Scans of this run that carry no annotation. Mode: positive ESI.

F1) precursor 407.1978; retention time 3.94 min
strong (>15%): 125.0549	149.0988	155.1051	168.7922	181.1215	182.0548	211.1073	217.0303	219.0759	224.1268	225.1148	226.0834	226.1462	231.1057	251.1273	261.1458	297.2196	305.1710	311.1490	323.1860	365.1985	371.2597	384.1361	387.1653	389.2044	389.8251	391.2056	405.1862

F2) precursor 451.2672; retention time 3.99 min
strong (>15%): 102.9278	109.1038	125.0927	145.9561	191.0798	210.1193	225.1505	253.1477	254.1303	283.1533	285.1328	301.1164	342.6820	351.1830	353.0275	375.8796	393.2151	413.2508	433.2384	434.2595	435.2292	444.6597	447.9268	448.2512	449.2144	449.2452	449.3024	451.2633

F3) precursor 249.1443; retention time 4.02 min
strong (>15%): 229.0623	249.1450
weak (<15%): 108.0420	111.0815	136.0525	139.1178	157.0469	157.0961	161.0808	169.0559	177.0569	183.1036	189.1505	192.1074	203.0621	205.0267	214.1254	216.0402	220.0903	229.1220	231.0875	237.1078	247.0767	247.1328

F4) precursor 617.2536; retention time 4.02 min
strong (>15%): 137.0596	167.0666	177.0516	191.0275	195.1149	197.0827	262.8015	265.1071	267.1591	299.0787	341.3937	351.2161	373.1795	398.1646	403.1884	417.2161	435.2002	439.1786	484.2679	541.1430	542.0833	564.8527	579.0131	582.8412	597.2823	614.3298	615.3679	617.2570

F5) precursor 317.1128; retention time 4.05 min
strong (>15%): 96.9670	143.0015	144.0053	149.0550	149.0841	159.0261	163.1131	176.0652	177.0145	178.1152	189.1204	195.0983	199.0350	205.1291	219.1553	230.1082	234.0743	260.1014	274.0741	275.0503	277.2431	283.1198	292.0369	300.1921	315.1252	315.1748	317.1164
weak (<15%): 179.0967

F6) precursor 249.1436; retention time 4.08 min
strong (>15%): 122.8501	135.0486	193.0410	207.0953	213.0900	247.0761	249.1469
weak (<15%): 105.0325	229.9604	232.0599	247.1335

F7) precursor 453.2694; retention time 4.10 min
strong (>15%): 109.0270	127.0751	139.0310	141.0329	164.1468	177.0914	178.0967	183.0014	199.8165	210.1165	222.9371	235.1017	241.1274	279.1155	283.9746	295.1507	309.7603	328.1859	337.1011	359.1948	374.7501	377.2278	414.2741	437.1499	437.2040	450.9862	451.2243	451.2680

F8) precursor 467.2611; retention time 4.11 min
strong (>15%): 162.8438	175.1500	209.1109	214.1284	236.0457	243.1405	249.1169	262.0955	275.1627	309.1791	311.1841	313.3190	323.1466	351.1667	354.0980	370.2289	407.2633	422.1950	441.2669	442.0951	449.2433	454.6540	460.2475	461.9346	464.2657	465.2459	467.2602
weak (<15%): 407.1508

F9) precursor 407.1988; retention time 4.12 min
strong (>15%): 405.1901	407.2047
weak (<15%): 96.8612	104.9998	143.0658	152.0882	177.0807	186.8962	200.1119	213.1160	225.1117	231.0905	235.1247	249.1105	251.0746	251.1215	251.1786	265.1460	269.1342	294.1086	295.1129	344.9480	349.1229	357.0439	376.1228	387.1847	390.1921	393.1920

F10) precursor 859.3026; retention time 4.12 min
strong (>15%): 119.0589	133.1040	148.0870	197.1553	225.1057	241.8696	297.1028	311.1068	361.1512	383.1925	405.2492	413.2658	429.1345	441.1505	445.0291	455.2353	457.1738	459.1250	462.6544	478.9609	491.2614	496.1748	561.7208	563.6471	601.1361	724.2526	764.7676	819.9670

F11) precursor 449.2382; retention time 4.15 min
strong (>15%): 120.0316	139.1154	153.0544	165.0532	175.0867	185.0911	214.1050	222.0582	227.1199	232.1233	245.1496	249.1230	277.1834	283.1465	331.1924	344.0465	375.2585	391.1187	391.2211	397.2317	414.1766	417.1862	428.1701	429.2251	431.2273	447.1991	447.2315	447.2462

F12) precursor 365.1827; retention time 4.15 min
strong (>15%): 165.0941	183.1062	198.0926	207.1123	213.1334	217.1474	223.0975	249.1152	250.9011	265.1382	282.8586	283.1399	307.0721	307.1454	309.1718	310.2051	318.8921	319.1836	321.0888	322.0382	330.2115	331.1381	348.1232	348.2346	360.3648	363.0979	363.1689	363.2581

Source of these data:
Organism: Homo sapiens
Mass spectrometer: maXis
This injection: method: electrospray ionization (positive), C18 reverse phase, maXis Impact; material: skin swab; extract: ethanol-water (1:1); clinical group: healthy
Project: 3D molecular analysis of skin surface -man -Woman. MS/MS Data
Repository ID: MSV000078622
